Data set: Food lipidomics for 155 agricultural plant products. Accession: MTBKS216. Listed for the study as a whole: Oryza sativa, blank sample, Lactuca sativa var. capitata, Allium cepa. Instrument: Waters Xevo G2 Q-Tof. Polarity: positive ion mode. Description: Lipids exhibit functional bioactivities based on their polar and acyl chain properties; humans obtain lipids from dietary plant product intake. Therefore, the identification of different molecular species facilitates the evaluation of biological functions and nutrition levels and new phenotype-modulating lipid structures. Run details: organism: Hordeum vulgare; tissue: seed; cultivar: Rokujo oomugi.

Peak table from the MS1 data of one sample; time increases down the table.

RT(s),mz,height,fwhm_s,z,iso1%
21,251.190,8.6e2,5,-,-
21,309.202,1.6e3,3,-,-
21,188.959,1.3e3,4,-,-
21,880.286,1.3e3,8,-,-
21,177.056,1.1e3,8,-,-
21,325.201,9.3e2,2,-,-
21,139.112,8.3e2,4,-,-
21,244.159,8.1e2,4,-,-
21,223.165,5.9e2,2,-,-
22,170.129,1.9e3,6,-,-
22,170.086,9.2e2,3,-,-
22,307.188,8.9e2,4,-,-
22,262.164,8.3e2,5,-,-
22,127.076,6.8e2,10,-,-
22,272.151,6.3e2,3,-,-
22,367.207,5.8e2,3,-,-
22,123.081,1.3e3,12,-,-
22,251.164,1.3e3,3,-,-
22,243.126,1.0e3,2,-,-
22,139.051,1.0e3,7,-,-
22,274.167,9.2e2,9,-,-
22,183.137,7.8e2,3,-,-
22,239.166,7.6e2,2,-,-
22,113.063,6.8e2,2,-,-
22,279.218,6.7e2,2,-,-
22,172.151,6.0e2,2,-,-
22,277.135,5.9e2,2,-,-
22,163.132,1.2e3,3,-,-
22,391.285,1.0e3,7,-,-
22,181.125,9.1e2,6,-,-
22,244.156,8.4e2,2,-,-
22,269.142,7.5e2,2,-,-
22,103.954,7.2e2,2,-,-
22,241.182,6.2e2,3,-,-
22,267.121,5.8e2,3,-,-
23,190.961,1.3e3,7,-,-
23,223.132,1.1e3,8,-,-
23,119.091,8.7e2,3,-,-
23,223.098,7.0e2,2,-,-
23,155.976,6.5e2,3,-,-
23,251.133,5.8e2,3,-,-
23,199.169,5.8e2,3,-,-
23,288.179,1.0e3,4,-,-
23,197.157,8.3e2,4,-,-
23,193.125,8.2e2,2,-,-
23,246.172,9.1e2,2,-,-
23,199.096,7.4e2,5,-,-
23,239.129,1.4e3,11,-,-
23,241.144,1.4e3,9,-,-
23,181.123,9.7e2,3,-,-
23,251.126,8.3e2,3,-,-
23,248.144,6.6e2,2,-,-
23,285.174,6.2e2,2,-,-
24,351.216,1.7e3,6,-,-
24,283.247,1.6e3,3,-,-
24,295.179,1.3e3,2,-,-
24,253.178,9.3e2,11,-,-
24,209.156,9.1e2,2,-,-
24,369.260,7.4e2,6,-,-
24,242.143,6.6e2,2,-,-
24,323.260,6.0e2,3,-,-
24,171.101,1.5e3,3,-,-
24,226.179,1.3e3,4,-,-
24,287.178,7.5e2,3,-,-
24,269.250,7.4e2,3,-,-
24,369.215,6.6e2,2,-,-
25,187.092,9.5e2,1,-,-
25,391.277,8.9e2,2,-,-
25,309.207,1.6e3,9,-,-
25,275.201,1.6e3,7,-,-
25,157.089,1.4e3,2,-,-
25,346.264,8.5e2,1,-,-
25,280.166,6.8e2,3,-,-
25,113.058,6.4e2,3,-,-
25,253.145,1.2e3,3,-,-
25,369.266,1.1e3,2,-,-
25,269.241,8.4e2,2,-,-
25,234.135,8.2e2,4,-,-
25,346.249,6.7e2,2,-,-
25,203.124,6.6e2,4,-,-
25,207.132,6.4e2,3,-,-
25,229.107,5.9e2,3,-,-
25,351.209,1.5e3,5,-,-
25,225.118,8.3e2,2,-,-
25,244.197,7.8e2,3,-,-
25,274.162,7.7e2,2,-,-
25,257.137,6.9e2,3,-,-
25,241.106,6.6e2,1,-,-
25,276.184,5.9e2,3,-,-
26,267.152,1.1e3,2,-,-
26,222.165,7.2e2,1,-,-
26,291.194,1.5e3,4,-,-
26,246.174,1.0e3,2,-,-
26,282.234,7.7e2,6,-,-
26,311.222,6.1e2,3,-,-
26,288.183,9.5e2,2,-,-
26,239.162,8.4e2,4,-,-
26,277.219,8.1e2,4,-,-
26,223.172,6.3e2,5,-,-
26,325.202,6.2e2,4,-,-
26,283.252,1.4e3,1,-,-
26,246.169,9.7e2,5,-,-
26,215.129,9.2e2,9,-,-
26,269.137,8.9e2,6,-,-
26,209.156,7.5e2,2,-,-
26,311.233,6.6e2,3,-,-
26,316.177,6.5e2,3,-,-
26,237.185,6.0e2,2,-,-
27,149.134,8.4e2,3,-,-
27,199.171,7.0e2,2,-,-
27,272.154,6.7e2,3,-,-
27,291.269,8.9e2,4,-,-
27,146.981,1.7e3,31,-,-
27,313.239,1.1e3,1,-,-
27,274.165,7.8e2,2,-,-
27,113.095,7.2e2,2,-,-
27,123.117,6.3e2,11,-,-
27,349.278,1.1e3,2,-,-
27,179.108,6.3e2,4,-,-
27,185.082,6.3e2,4,-,-
28,244.156,1.2e3,5,-,-
28,245.139,1.0e3,6,-,-
28,412.243,9.4e2,3,-,-
28,225.190,8.1e2,2,-,-
28,204.124,6.4e2,3,-,-
28,271.152,9.9e2,8,-,-
28,243.126,9.6e2,4,-,-
28,187.098,9.4e2,4,-,-
28,197.155,8.4e2,4,-,-
28,223.166,6.3e2,3,-,-
28,190.957,1.2e3,11,-,-
28,214.149,7.9e2,2,-,-
28,129.089,6.2e2,1,-,-
29,260.149,1.5e3,4,-,-
29,267.151,1.4e3,1,-,-
29,188.957,1.3e3,8,-,-
29,237.148,1.1e3,2,-,-
29,225.113,1.0e3,5,-,-
29,311.221,9.7e2,3,-,-
29,193.127,8.3e2,2,-,-
29,369.268,8.1e2,2,-,-
29,190.962,7.2e2,2,-,-
29,199.101,6.4e2,2,-,-
29,235.131,5.7e2,2,-,-
29,287.189,1.3e3,1,-,-
29,427.278,1.1e3,2,-,-
29,209.120,7.9e2,2,-,-
29,193.148,6.8e2,1,-,-
29,291.200,1.4e3,3,-,-
29,281.174,7.9e2,4,-,-
29,235.164,7.6e2,1,-,-
30,253.142,1.3e3,6,-,-
30,313.235,9.9e2,2,-,-
30,123.079,9.8e2,2,-,-
30,285.172,7.3e2,4,-,-
30,187.131,6.9e2,2,-,-
30,199.097,6.1e2,3,-,-
30,295.187,6.9e2,4,-,-
30,257.209,6.6e2,2,-,-
30,199.133,6.4e2,6,-,-
30,255.161,1.4e3,6,-,-
30,269.135,1.0e3,2,-,-
30,119.090,1.0e3,3,-,-
30,209.117,9.8e2,3,-,-
30,211.094,8.0e2,6,-,-
30,199.179,7.8e2,3,-,-
30,197.153,7.0e2,2,-,-
30,241.175,5.8e2,4,-,-
31,190.958,1.5e3,13,-,-
31,205.086,9.6e2,6,-,-
31,289.249,8.7e2,3,-,-
31,291.269,8.1e2,3,-,-
31,511.314,6.0e2,2,-,-
31,274.168,9.9e2,4,-,-
31,262.164,8.6e2,10,-,-
31,195.104,7.1e2,9,-,-
31,279.088,6.7e2,2,-,-
31,283.149,6.4e2,2,-,-
31,251.167,5.7e2,3,-,-
31,199.173,1.3e3,3,-,-
31,318.189,6.6e2,3,-,-
32,201.112,1.2e3,2,-,-
32,251.186,1.2e3,3,-,-
32,271.188,9.2e2,5,-,-
32,246.170,7.3e2,4,-,-
32,185.118,1.2e3,9,-,-
32,307.254,9.4e2,2,-,-
32,211.172,5.8e2,2,-,-
32,173.118,1.1e3,7,-,-
32,229.102,6.7e2,3,-,-
33,245.135,6.5e2,5,-,-
33,155.070,6.0e2,5,-,-
33,141.092,1.6e3,1,-,-
33,171.103,1.1e3,7,-,-
33,165.091,8.8e2,2,-,-
33,237.150,8.1e2,3,-,-
33,139.046,5.8e2,3,-,-
33,358.294,1.0e3,6,-,-
33,228.131,6.0e2,2,-,-
33,309.276,5.9e2,2,-,-
